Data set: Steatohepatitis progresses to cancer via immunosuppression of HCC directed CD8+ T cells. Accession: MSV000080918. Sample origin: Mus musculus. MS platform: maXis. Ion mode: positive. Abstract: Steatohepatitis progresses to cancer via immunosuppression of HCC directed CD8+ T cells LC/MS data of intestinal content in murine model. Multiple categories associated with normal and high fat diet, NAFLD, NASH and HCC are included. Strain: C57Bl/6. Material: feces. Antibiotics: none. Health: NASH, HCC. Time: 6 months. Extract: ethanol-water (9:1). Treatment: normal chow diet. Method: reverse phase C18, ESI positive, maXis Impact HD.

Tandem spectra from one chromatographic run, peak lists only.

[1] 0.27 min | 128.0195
strong (>30%): 128.019
medium (5-30%): 82.013 83.015 86.991 105.006 110.008
weak (<5%): 84.041 84.948 84.961 88.997 106.007 109.910 109.963 112.009 116.971 118.036 121.032

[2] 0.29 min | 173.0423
strong (>30%): 128.070 173.042
medium (5-30%): 116.071
weak (<5%): 99.046 104.028 107.003 109.003 110.014 114.062 114.089 115.091 121.022 126.066 126.091 128.018 128.105 129.068 130.054 133.117 138.991 143.038 144.030 144.049 144.072 145.035 145.063 147.014 151.068 153.039 156.082 157.061 158.080 160.046 167.033

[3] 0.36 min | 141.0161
strong (>30%): 123.056 141.015
medium (5-30%): 81.041 97.969 98.977 113.964 124.058 125.045 126.963
weak (<5%): 113.024 131.969

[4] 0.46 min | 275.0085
strong (>30%): 156.981 174.996 193.001 275.008
medium (5-30%): 87.101 96.038 105.068 121.063 130.086 132.070 137.044 147.070 148.050 157.960 158.994 159.026 159.084 162.971 181.068 192.966 198.094 202.041 208.973 211.018 217.061 229.078 230.137 232.964 233.010 239.055 241.077 255.038 256.092 256.991 273.113 273.147

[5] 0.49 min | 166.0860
strong (>30%): 84.959 120.081
medium (5-30%): 103.054 105.039 121.085 123.048 125.986 136.949 138.997 142.034 143.999 144.999 145.088 147.047 149.045 162.008 162.970 163.033
weak (<5%): 96.011 139.144

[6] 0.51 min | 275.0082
strong (>30%): 156.983 174.991 193.004 275.009
medium (5-30%): 101.025 110.974 128.106 146.995 148.051 154.081 157.078 159.027 160.079 162.989 181.046 186.080 192.049 194.993 197.093 210.967 211.007 214.965 218.110 220.973 232.974 246.060 249.982 250.979 255.058 256.997 257.057 273.117
weak (<5%): 114.094 150.969 184.101

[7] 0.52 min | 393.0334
strong (>30%): 174.990 193.003 275.008 293.021
medium (5-30%): 110.974 122.069 127.968 132.101 139.045 140.047 148.059 152.987 156.982 167.031 175.991 182.118 192.951 196.971 211.017 230.998 231.088 239.052 241.031 246.068 250.009 256.076 276.005 277.010 287.130 293.958 311.151 326.053 359.151 366.202 374.814 384.111

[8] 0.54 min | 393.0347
strong (>30%): 174.992 193.004 275.006 293.021
medium (5-30%): 110.980 112.118 132.104 138.971 142.088 156.979 159.079 170.036 170.083 170.972 171.008 179.039 182.044 211.004 211.026 223.058 231.088 239.995 242.999 247.024 253.152 271.055 293.057 294.012 295.206 306.089 309.148 322.136 350.161 389.235 391.125 391.237

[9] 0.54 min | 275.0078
strong (>30%): 174.992 193.002 232.972
medium (5-30%): 114.073 128.989 129.102 130.047 134.050 144.960 150.971 156.979 160.120 167.033 172.956 187.997 193.999 202.053 211.010 211.055 211.980 223.140 228.094 233.088 235.017 240.057 249.984 253.022 253.096 256.236 256.992 257.060 258.099 258.140 259.092 273.063 275.009

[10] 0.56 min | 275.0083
strong (>30%): 156.978 174.993 193.002
medium (5-30%): 101.025 111.081 132.957 138.968 141.068 144.964 153.995 155.007 157.045 160.945 166.181 175.995 190.965 193.053 197.985 205.973 207.051 207.971 209.056 211.010 214.094 217.139 225.087 227.119 230.168 234.975 235.961 249.990 254.149 257.003 257.943 265.921 273.147

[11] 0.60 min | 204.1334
strong (>30%): 204.135
medium (5-30%): 86.058 91.056 95.050 102.035 103.018 114.046 115.057 125.061 131.960 141.030 145.070 148.962 153.050 157.981 158.122 174.990 177.040 186.107 192.962 193.002
weak (<5%): 181.040 181.979 186.218

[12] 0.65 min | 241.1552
strong (>30%): 241.156
medium (5-30%): 111.071 112.976 133.153 149.011 151.088 156.071 157.103 159.965 193.042 200.968 201.930 214.177 216.975 217.026 224.059 229.994

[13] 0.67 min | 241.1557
strong (>30%): 241.155
medium (5-30%): 97.102 107.052 114.073 118.942 120.015 136.011 140.002 141.021 150.057 155.974 166.089 172.977 177.958 180.118 232.969
weak (<5%): 149.129 180.049 232.055

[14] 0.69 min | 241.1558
strong (>30%): 241.154
medium (5-30%): 85.098 86.091 99.118 114.063 116.984 138.059 165.068 196.097 198.111 200.948 200.968 205.037
weak (<5%): 158.974

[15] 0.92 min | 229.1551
strong (>30%): 229.156
medium (5-30%): 142.086 181.946 195.069
weak (<5%): 109.027 124.069 128.073 132.956 141.959 159.971 191.054 201.164 204.949

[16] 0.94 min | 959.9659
strong (>30%): 959.971
medium (5-30%): 231.016 245.061 374.887 519.085 542.803 559.951 635.216 654.381 725.499 736.947 739.077 777.058 782.802 815.904 824.332 825.400 852.870 957.990 958.030

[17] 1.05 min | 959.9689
strong (>30%): 959.967
medium (5-30%): 420.515 451.999 538.817 544.423 545.062 574.935 623.926 690.455 701.240 859.377 863.550 941.923 957.602 958.016

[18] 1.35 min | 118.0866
strong (>30%): 118.085
medium (5-30%): 115.503

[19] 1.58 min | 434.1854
strong (>30%): 434.185
medium (5-30%): 104.055 110.072 129.100 141.049 148.056 188.083 189.023 189.086 195.110 200.082 201.066 220.059 229.057 235.054 238.038 241.070 252.088 252.963 253.138 259.091 273.176 282.059 300.065 307.021 307.098 309.188 311.126 333.162 374.176 392.029 393.078 396.116 412.189 427.175 432.163

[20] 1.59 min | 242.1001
strong (>30%): 127.049 242.098
medium (5-30%): 95.088 108.031 109.063 114.069 118.066 151.039 154.068 155.041 161.060 161.115 168.070 177.101 177.941 182.079 186.991 189.101 195.154 197.003 198.066 198.108 198.121 203.082 209.067 210.016 213.069 218.021 218.982 223.056 223.110 224.099 233.126 234.050

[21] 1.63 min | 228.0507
strong (>30%): 116.071 209.086 228.054
medium (5-30%): 84.044 110.067 111.027 117.076 128.070 133.032 138.057 140.000 146.012 146.060 148.044 151.081 154.012 154.047 154.087 161.910 163.945 167.038 172.063 176.027 181.093 181.142 182.043 182.097 183.057 183.111 192.113 200.059 205.041 205.083 212.087 216.045 226.147

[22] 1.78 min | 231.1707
strong (>30%): 231.172
medium (5-30%): 85.027 86.099 87.099 98.977 101.880 107.047 116.073 117.075 126.092 130.062 135.052 157.080 167.105 174.059 175.018 175.106 176.085 181.054 184.074 185.093 188.065 191.050 199.117 200.022 207.056 218.062 224.081
weak (<5%): 206.100

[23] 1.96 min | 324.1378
strong (>30%): 101.072 111.050 116.072 132.068 135.848 138.093 146.915 150.060 160.068 161.017 166.086 171.115 173.090 174.058 174.094 175.045 187.058 195.087 202.073 203.080 216.087 218.024 232.006 233.036 234.124 236.122 245.092 263.131 280.153 295.015 305.151 305.789 306.128 307.109 322.103 322.183

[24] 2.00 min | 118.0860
strong (>30%): 118.087
medium (5-30%): 103.509

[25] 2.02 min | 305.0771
strong (>30%): 172.038 305.077
medium (5-30%): 84.043 84.080 103.853 106.032 116.050 132.079 140.070 144.047 145.053 159.124 173.074 185.072 187.084 190.052 193.058 196.061 198.103 200.774 201.069 203.099 215.076 215.151 241.058 242.100 243.071 259.074 262.084 269.081 281.172 287.070 293.064 299.204 303.143 303.178

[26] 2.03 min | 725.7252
strong (>30%): 100.076 144.101
medium (5-30%): 83.049 95.046 100.112 101.079 109.030 127.036 127.074 130.087 145.107 189.081 224.077 242.081 247.117 249.071 265.127 281.116 354.122 403.138 411.118 414.663 429.150 439.180 439.223 444.192 446.022 464.040 468.062 514.163 520.228 525.642 582.807 591.367 700.294 708.208

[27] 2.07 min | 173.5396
strong (>30%): 148.043 161.012
medium (5-30%): 92.042 93.051 113.962 116.971 122.020 125.005 128.106 131.972 138.023 145.951 147.017 148.021 150.011 150.034 160.026 161.044 161.100 162.032 162.050 167.967 168.022 170.021 170.190 170.790 171.034
weak (<5%): 139.984 161.127 162.006 170.069

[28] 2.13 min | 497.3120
strong (>30%): 497.311
medium (5-30%): 156.078 181.056 183.118 189.092 282.031 318.093 351.277 362.241 370.112 377.261 378.262 423.236 460.167 492.180
weak (<5%): 132.099 138.071 142.019 147.044 147.073 155.118 188.049 196.062 243.121 244.117 265.021 269.120 272.092 274.072 336.347 374.096 432.059 435.163 480.724 483.558 495.227

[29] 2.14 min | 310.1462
strong (>30%): 146.030 310.149
medium (5-30%): 83.049 84.044 84.083 99.119 109.101 114.091 116.072 122.031 128.047 130.086 175.094 175.130 181.053 201.098 202.129 206.066 217.073 228.118 248.245 249.118 250.136 267.038 273.079 274.105 277.809 279.136 282.181 286.040 288.046 294.189 295.767 301.208 308.092 308.132

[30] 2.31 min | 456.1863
strong (>30%): 336.132 456.186
medium (5-30%): 109.030 116.070 120.081 157.053 158.072 183.112 198.052 201.110 218.100 219.112 221.026 232.013 241.057 276.111 277.110 280.878 308.131 322.070 338.134 338.160 341.082 343.118 356.111 363.185 390.176 395.180 408.215 412.229 414.004 436.139 438.709 441.178 453.674 454.218
